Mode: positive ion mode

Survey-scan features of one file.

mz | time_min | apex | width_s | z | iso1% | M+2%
116.988 | 0.70 | 3.5e1 | 4 | - | - | -
556.858 | 0.70 | 3.1e1 | 3 | - | - | -
297.940 | 0.70 | 3.0e1 | 3 | - | - | -
451.899 | 0.70 | 2.1e1 | 3 | - | - | -
681.805 | 0.70 | 1.8e1 | 4 | - | - | -
263.935 | 0.71 | 5.3e1 | 2 | - | - | -
226.989 | 0.71 | 4.9e1 | 3 | - | - | -
133.000 | 0.71 | 4.7e1 | 4 | - | - | -
100.025 | 0.71 | 4.3e1 | 3 | - | - | -
300.902 | 0.71 | 4.2e1 | 4 | - | - | -
115.990 | 0.71 | 3.8e1 | 4 | - | - | -
612.887 | 0.71 | 3.6e1 | 3 | - | - | -
224.909 | 0.71 | 3.1e1 | 4 | - | - | -
152.039 | 0.71 | 3.0e1 | 5 | - | - | -
674.818 | 0.71 | 3.0e1 | 3 | - | - | -
156.011 | 0.71 | 2.3e1 | 5 | - | - | -
101.026 | 0.71 | 1.4e1 | 4 | - | - | -
752.855 | 0.71 | 1.4e1 | 3 | - | - | -
112.969 | 0.72 | 6.8e1 | 4 | - | - | -
498.909 | 0.72 | 3.6e1 | 3 | - | - | -
149.953 | 0.72 | 3.5e1 | 4 | - | - | -
110.264 | 0.72 | 3.4e1 | 3 | - | - | -
557.860 | 0.72 | 2.6e1 | 3 | - | - | -
582.896 | 0.72 | 2.2e1 | 2 | - | - | -
110.309 | 0.72 | 1.4e1 | 2 | - | - | -
214.917 | 0.73 | 6.9e1 | 5 | - | - | -
105.003 | 0.73 | 3.7e1 | 5 | - | - | -
123.041 | 0.73 | 3.3e1 | 5 | - | - | -
105.966 | 0.73 | 2.0e1 | 3 | - | - | -
151.948 | 0.74 | 2.5e1 | 4 | - | - | -
376.808 | 0.78 | 6.0e1 | 3 | - | - | -
1142.402 | 0.79 | 6.5e1 | 2 | - | - | -
972.488 | 0.79 | 5.4e1 | 3 | - | - | -
450.746 | 0.80 | 4.8e1 | 3 | - | - | -
532.865 | 0.85 | 3.1e1 | 4 | - | - | -
321.942 | 0.85 | 2.9e1 | 2 | - | - | -
109.027 | 0.85 | 1.5e1 | 3 | - | - | -
177.063 | 0.86 | 6.1e1 | 3 | - | - | -
120.066 | 0.86 | 4.5e1 | 3 | - | - | -
127.042 | 0.86 | 3.6e1 | 5 | - | - | -
